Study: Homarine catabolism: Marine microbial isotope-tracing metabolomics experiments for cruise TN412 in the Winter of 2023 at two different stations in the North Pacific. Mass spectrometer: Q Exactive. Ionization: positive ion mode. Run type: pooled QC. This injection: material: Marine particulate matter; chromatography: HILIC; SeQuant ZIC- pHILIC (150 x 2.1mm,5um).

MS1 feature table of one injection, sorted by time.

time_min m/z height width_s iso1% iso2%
0.14 107.071 2.9e4 5 - -
0.15 369.135 1.9e5 31 - -
0.15 179.907 1.7e5 7 - -
0.15 195.881 1.2e5 7 - -
0.15 298.814 1.0e5 39 - -
0.15 261.853 8.1e4 4 - -
0.15 408.145 6.6e4 9 - -
0.15 260.858 6.6e4 12 - -
0.15 245.879 6.2e4 7 - -
0.15 301.845 6.0e4 12 - -
0.15 346.830 5.0e4 5 - -
0.15 138.920 5.0e4 14 - -
0.15 285.871 4.4e4 10 - -
0.15 300.812 3.9e4 7 - -
0.15 218.866 3.5e4 7 - -
0.15 383.791 3.4e4 15 - -
0.15 229.905 3.4e4 6 - -
0.15 244.884 3.2e4 30 - -
0.15 251.055 3.2e4 16 - -
0.15 294.952 3.2e4 32 - -
0.15 277.827 3.1e4 6 - -
0.17 200.894 1.5e5 27 - -
0.17 216.868 1.1e5 27 - -
0.17 80.954 1.0e5 26 - -
0.17 105.066 5.2e4 12 - -
0.17 345.835 3.1e4 7 - -
0.18 277.095 2.9e4 9 - -
0.20 101.060 2.6e4 25 - -
0.22 146.926 1.4e5 27 - -
0.22 113.118 4.9e4 6 - -
0.22 145.931 3.1e4 18 - -
0.22 270.038 3.0e4 9 - -
0.22 351.843 2.5e4 11 - -
0.23 354.099 1.3e5 82 - -
0.23 363.088 8.1e4 12 - -
0.23 108.081 8.0e4 25 - -
0.23 149.117 3.4e4 27 - -
0.25 184.920 7.9e4 36 - -
0.25 112.420 2.8e4 9 - -
0.26 122.097 6.0e4 17 - -
0.26 155.107 2.6e4 7 - -
0.26 127.087 2.4e4 26 - -
0.28 88.113 8.0e4 12 - -
0.28 139.988 4.4e4 20 - -
0.28 306.858 4.1e4 46 - -
0.28 158.154 2.8e4 10 - -
0.29 407.150 5.5e4 41 - -
0.29 142.123 3.1e4 18 - -
0.32 392.288 3.8e4 19 - -
0.32 236.113 2.4e4 7 - -
0.32 162.906 2.4e4 7 - -
0.34 520.355 1.5e5 65 38 -
0.36 340.268 8.2e4 100 - -
0.36 325.081 4.6e4 13 - -
0.36 338.806 4.5e4 6 - -
0.36 354.780 3.0e4 14 - -
0.38 382.130 4.9e4 31 - -
0.38 329.280 3.3e4 18 - -
0.39 322.832 4.6e4 29 - -
0.39 312.229 3.8e4 35 - -
0.39 112.420 3.6e4 10 - -
0.39 366.892 3.1e4 8 - -
0.41 217.089 3.0e4 23 - -
0.41 336.326 2.9e4 19 - -
0.42 282.840 1.8e5 36 - -
0.42 285.200 1.2e5 81 - -
0.42 266.866 1.2e5 50 - -
0.42 277.095 3.1e4 60 - -
0.42 151.012 3.0e4 34 - -
0.42 357.967 2.7e4 11 - -
0.45 360.814 3.0e4 13 - -
0.47 88.113 9.1e4 18 - -
0.47 64.017 5.7e4 35 - -
0.47 284.838 5.0e4 27 - -
0.47 243.981 2.6e4 18 - -
0.48 93.045 2.5e4 13 - -
0.48 109.102 2.5e4 16 - -
0.48 107.086 2.4e4 20 - -
0.50 216.095 3.4e4 4 - -
0.50 96.045 2.4e4 10 - -
0.54 368.098 2.4e4 19 - -
0.55 429.279 5.6e4 69 - -
0.55 433.255 2.4e4 10 - -
0.57 354.994 2.9e4 26 - -
0.57 251.985 2.7e4 13 - -
0.58 112.420 3.8e4 5 - -
0.58 177.055 2.8e4 36 - -
0.61 358.201 3.1e4 39 - -
0.63 362.093 1.3e5 62 - -
0.63 112.087 7.1e4 37 - -
0.63 251.054 3.4e4 15 - -
0.63 474.201 3.4e4 21 - -
0.64 358.234 8.8e4 70 - -
0.64 207.018 3.4e4 43 - -
0.64 310.044 2.4e4 13 - -
0.66 257.153 1.7e5 83 - -
0.66 435.182 7.4e4 54 - -
0.66 112.420 4.2e4 16 - -
0.68 284.838 3.8e4 17 - -
0.68 431.384 3.2e4 21 - -
0.71 215.088 2.7e4 21 - -
0.72 199.181 3.1e4 60 - -
0.72 367.817 2.6e4 8 - -
0.74 288.290 2.8e4 19 - -
0.75 116.071 3.1e4 20 - -
0.75 394.189 3.1e4 13 - -
0.77 240.170 2.5e4 7 - -
0.77 109.102 2.3e4 6 - -
0.80 149.014 5.0e4 44 - -
0.80 60.065 3.9e4 12 - -
0.80 82.053 3.0e4 6 - -
0.82 112.087 7.1e4 8 - -
0.82 148.097 2.8e4 10 - -
0.82 273.127 2.7e4 8 - -
0.85 117.102 3.3e4 93 - -
0.85 234.185 2.7e4 16 - -
0.85 437.346 2.5e4 6 - -
0.85 215.164 2.4e4 18 - -
0.86 141.114 3.4e4 17 - -
0.86 230.140 3.3e4 30 - -
0.86 196.081 2.5e4 8 - -
0.88 384.359 3.0e4 77 - -
0.89 73.077 1.2e5 4 - -
0.89 112.087 1.0e5 6 - -
0.89 101.071 1.0e5 5 - -
0.89 113.071 3.6e4 11 - -
0.89 178.986 2.6e4 24 - -
0.89 354.051 2.4e4 7 - -
0.91 428.276 2.0e5 130 - -
0.91 343.295 4.4e4 59 - -
0.91 186.185 3.1e4 13 - -
0.91 357.967 2.9e4 15 - -
0.91 216.095 2.7e4 56 - -
0.91 227.370 2.5e4 6 - -
0.92 96.045 3.4e4 21 - -
0.92 279.159 2.8e4 16 - -
0.92 226.180 2.6e4 9 - -
0.92 288.290 2.6e4 10 - -
0.92 285.181 2.5e4 13 - -
0.94 91.030 9.1e4 120 - -
0.94 211.108 3.2e4 14 - -
0.94 236.073 3.1e4 30 - -
0.94 325.081 3.0e4 12 - -
0.94 286.117 2.6e4 44 - -
0.95 112.025 2.7e4 44 - -
0.95 123.041 2.4e4 23 - -
0.98 107.071 3.3e4 67 - -
0.98 294.952 3.1e4 49 - -
0.98 244.264 2.7e4 23 - -
1.00 95.019 2.4e4 22 - -
1.01 342.108 1.1e5 88 - -
1.01 310.061 3.8e4 88 - -
1.01 284.295 3.0e4 29 - -
1.01 123.941 2.8e4 27 - -
1.01 151.097 2.5e4 13 - -
1.03 228.232 3.0e4 41 - -
1.05 179.907 2.9e4 6 - -
1.05 228.007 2.6e4 15 - -
1.06 324.217 3.1e4 15 - -
1.06 336.326 3.0e4 27 - -
1.06 127.087 2.5e4 23 - -
1.08 89.072 3.3e4 59 - -
1.08 102.055 2.9e4 18 - -
1.08 239.149 2.8e4 22 - -
1.08 105.074 2.5e4 12 - -
1.09 102.128 9.5e4 49 - -
1.09 193.002 2.7e4 9 - -
1.09 171.138 2.5e4 11 - -
1.13 181.122 2.5e4 17 - -
1.13 96.045 2.4e4 10 - -
1.17 270.038 6.7e4 13 - -
1.17 112.420 4.5e4 12 - -
1.17 116.071 2.6e4 10 - -
1.17 112.081 2.4e4 13 - -
1.19 230.140 2.8e4 9 - -
1.21 708.512 2.0e5 7 56 -
1.21 680.480 6.6e4 8 66 -
1.21 570.302 5.6e4 10 - -
1.21 300.199 5.4e4 7 - -
1.21 663.453 4.9e4 9 - -
1.21 474.201 4.2e4 41 - -
1.22 554.176 4.3e4 8 - -
1.22 628.194 4.3e4 5 - -
1.22 164.136 3.4e4 42 - -
1.22 256.851 3.4e4 6 - -
1.22 104.037 2.5e4 5 - -
1.22 223.064 2.4e4 8 - -
1.24 596.328 5.8e4 12 - -
1.24 215.088 3.0e4 23 - -
1.25 89.108 9.1e4 6 - -
1.25 306.858 2.4e4 13 - -
1.27 123.041 3.3e4 11 - -
1.28 195.088 4.1e4 86 - -
1.28 234.186 2.7e4 6 - -
1.28 141.114 2.6e4 10 - -
1.30 485.359 8.0e4 15 30 -
1.30 285.181 2.6e4 14 - -
1.30 150.027 2.4e4 12 - -
1.30 93.045 2.4e4 27 - -
1.31 415.211 9.1e4 20 30 -
1.31 450.234 3.5e4 26 - -
1.31 241.004 2.4e4 16 - -
1.33 392.192 2.2e5 22 - -
1.33 442.338 8.1e4 14 - -
1.33 408.223 5.8e4 26 - -
1.34 293.191 1.8e5 20 40 -
1.34 354.051 5.4e4 10 - -
1.34 670.364 5.2e4 5 - -
1.34 64.017 3.6e4 12 - -
1.34 684.344 3.2e4 26 - -
1.34 412.327 2.9e4 11 - -
1.36 112.200 3.1e4 88 - -
1.39 464.252 6.7e4 10 - -
1.39 420.223 3.1e4 12 - -
1.39 169.122 2.5e4 5 - -
1.41 367.269 5.8e4 13 - -
1.41 251.201 4.1e4 19 - -
1.41 324.217 3.6e4 44 - -
1.41 115.095 2.4e4 25 - -
1.42 393.195 4.5e4 13 - -
1.42 329.280 3.8e4 53 - -
1.42 279.159 3.5e4 80 - -
1.42 294.206 3.1e4 26 - -
1.42 406.223 3.0e4 17 - -
1.42 357.968 3.0e4 12 - -
1.42 382.280 2.8e4 9 - -
1.42 87.056 2.4e4 16 - -
1.44 324.238 8.1e4 12 - -
1.44 445.233 6.9e4 20 - -
1.44 364.197 6.1e4 22 - -
1.44 288.290 4.8e4 20 - -
1.44 522.294 4.7e4 20 - -
1.44 540.301 4.0e4 22 - -
1.44 215.088 3.0e4 12 - -
1.46 384.296 1.5e5 16 24 -
1.46 354.285 1.5e5 9 - -
1.46 416.228 1.1e5 12 37 -
1.46 115.123 1.1e5 44 - -
1.46 515.290 8.9e4 22 - -
1.46 318.300 7.4e4 12 - -
1.46 112.087 4.8e4 7 - -
1.46 284.295 4.6e4 14 - -
1.46 479.300 4.0e4 7 - -
1.46 542.317 3.6e4 14 - -
1.46 249.185 3.1e4 16 - -
1.46 668.349 3.1e4 20 - -
1.46 431.384 2.9e4 25 - -
1.46 436.270 2.6e4 11 - -
1.46 492.281 2.5e4 13 - -
1.47 348.202 2.1e5 18 19 -
1.47 326.254 1.2e5 14 - -
1.47 406.210 1.2e5 7 - -
1.47 316.285 6.2e4 13 - -
1.47 295.190 4.5e4 6 - -
1.47 352.197 4.0e4 22 - -
1.47 169.086 3.5e4 10 - -
1.47 362.233 3.5e4 27 - -
1.47 338.218 3.4e4 8 - -
1.47 280.191 3.3e4 13 - -
1.47 404.192 2.9e4 11 - -
1.49 340.248 6.2e4 13 - -
1.50 105.070 8.0e4 37 - -
1.50 344.243 4.8e4 19 - -
1.50 372.275 4.2e4 10 - -
1.50 123.041 3.6e4 8 - -
1.50 355.289 2.8e4 7 - -
1.50 286.238 2.7e4 7 - -
1.50 97.040 2.4e4 9 - -
1.52 303.144 3.9e4 22 - -
1.52 344.207 3.3e4 10 - -
1.52 354.212 3.1e4 12 - -
1.53 309.227 2.2e5 16 17 -
1.53 376.248 5.3e4 18 - -
1.53 330.264 5.1e4 18 - -
1.53 376.199 5.0e4 9 - -
1.53 356.243 4.9e4 15 - -
1.53 181.122 4.1e4 32 - -
1.53 249.170 3.4e4 9 - -
1.53 364.233 2.9e4 9 - -
1.53 183.078 2.5e4 5 - -
1.53 374.233 2.4e4 11 - -
1.53 159.030 2.4e4 18 - -
1.55 421.258 1.1e5 7 - -
1.55 586.307 1.0e5 13 - -
1.55 380.280 5.0e4 17 - -
1.55 191.128 4.8e4 20 - -
1.55 294.227 4.7e4 10 - -
1.55 366.264 4.3e4 9 - -
1.55 123.117 4.0e4 38 - -
1.55 305.160 3.9e4 8 - -
1.55 91.042 3.6e4 70 - -
1.55 215.164 3.0e4 6 - -
1.55 339.184 2.9e4 7 - -
1.55 338.056 2.8e4 11 - -
1.55 348.216 2.8e4 17 - -
1.55 580.296 2.8e4 15 - -
1.55 197.154 2.7e4 17 - -
1.55 234.185 2.7e4 8 - -
1.55 270.206 2.6e4 4 - -
1.55 125.090 2.5e4 10 - -
1.55 228.007 2.5e4 20 - -
1.55 608.329 2.3e4 9 - -
1.56 158.154 1.1e5 12 - -
1.56 228.196 8.9e4 34 - -
1.56 191.164 5.9e4 7 - -
1.56 101.060 5.4e4 20 - -
1.56 360.253 4.2e4 13 - -
1.56 276.280 3.6e4 15 - -
1.56 192.138 3.5e4 14 - -
1.56 139.988 3.3e4 9 - -
1.56 642.333 3.0e4 11 - -
1.56 364.248 2.9e4 24 - -
1.58 251.185 1.9e5 9 - -
1.58 296.243 1.2e5 9 16 -
1.58 346.222 6.5e4 16 - -
1.58 364.212 5.5e4 30 - -
1.58 272.259 4.0e4 33 - -
1.58 239.128 3.4e4 28 - -
1.58 382.222 3.4e4 20 - -
1.58 184.920 3.0e4 14 - -
1.58 435.182 3.0e4 8 - -
1.58 312.217 2.9e4 10 - -
1.58 464.302 2.8e4 7 - -
1.59 221.170 1.4e5 32 - -
1.59 173.081 1.3e5 10 - -
1.59 262.165 6.5e4 11 - -
1.59 211.097 6.0e4 14 - -
1.59 332.280 4.8e4 12 - -
1.59 636.323 4.5e4 19 - -
1.59 207.159 4.4e4 8 - -
1.59 384.238 4.2e4 14 - -
1.59 302.269 4.2e4 23 - -
1.59 382.259 4.1e4 23 - -
1.59 163.075 3.9e4 44 - -
1.59 111.044 3.5e4 15 - -
1.59 273.254 3.4e4 29 - -
1.59 354.264 3.1e4 7 - -
1.59 244.227 3.0e4 10 - -
1.59 488.306 2.8e4 15 - -
1.61 322.186 1.4e5 12 - -
1.61 234.134 9.6e4 10 - -
1.61 340.197 7.0e4 10 - -
1.61 520.333 6.0e4 17 - -
1.61 288.152 5.0e4 9 - -
1.61 183.117 4.6e4 9 - -
1.61 269.211 4.6e4 9 - -
1.61 129.070 4.3e4 16 - -
1.61 310.186 4.3e4 11 - -
1.61 396.223 4.3e4 13 - -
1.61 594.312 4.2e4 11 - -
1.61 131.086 3.6e4 17 - -
1.61 378.228 3.5e4 31 - -
1.61 331.190 3.4e4 12 - -
1.61 446.237 3.3e4 15 - -
1.61 199.181 3.2e4 30 - -
1.61 406.244 3.2e4 17 - -
1.61 272.222 3.1e4 26 - -
1.61 316.248 3.1e4 7 - -
1.61 426.249 2.9e4 10 - -
1.61 278.212 2.8e4 15 - -
1.61 125.096 2.7e4 6 - -
1.61 322.202 2.6e4 11 - -
1.61 299.163 2.4e4 14 - -
1.63 180.159 2.2e5 8 - -
1.63 370.207 1.2e5 11 - -
1.63 300.217 1.0e5 10 - -
1.63 139.112 6.8e4 8 - -
1.63 208.191 6.0e4 10 - -
1.63 113.060 5.4e4 16 - -
1.63 255.159 4.7e4 10 - -
1.63 147.081 4.6e4 22 - -
1.63 538.286 4.3e4 32 - -
1.63 548.270 4.3e4 13 - -
1.63 352.248 3.8e4 18 - -
1.63 226.180 3.5e4 28 - -
1.63 608.291 3.4e4 13 - -
1.63 410.254 3.4e4 31 - -
1.63 172.170 3.2e4 10 - -
1.63 264.196 3.2e4 8 - -
1.63 342.228 3.1e4 11 - -
1.63 390.227 3.0e4 16 - -
1.63 111.081 3.0e4 15 - -
1.63 81.071 2.7e4 9 - -
1.63 216.096 2.7e4 11 - -
1.64 288.253 1.8e5 24 23 -
1.64 107.071 1.5e5 7 - -
1.64 368.228 1.1e5 11 - -
1.64 97.065 5.7e4 18 - -
1.64 380.243 5.6e4 21 - -
1.64 149.060 5.6e4 8 - -
1.64 221.672 5.2e4 31 - -
1.64 408.239 4.4e4 30 - -
1.64 123.081 4.1e4 29 - -
1.64 169.122 3.2e4 28 - -
1.64 334.295 3.0e4 12 - -
1.64 304.212 3.0e4 10 - -
1.64 133.101 2.7e4 8 - -
1.64 302.196 2.7e4 9 - -
1.64 380.192 2.5e4 11 - -
1.64 325.238 2.4e4 8 - -
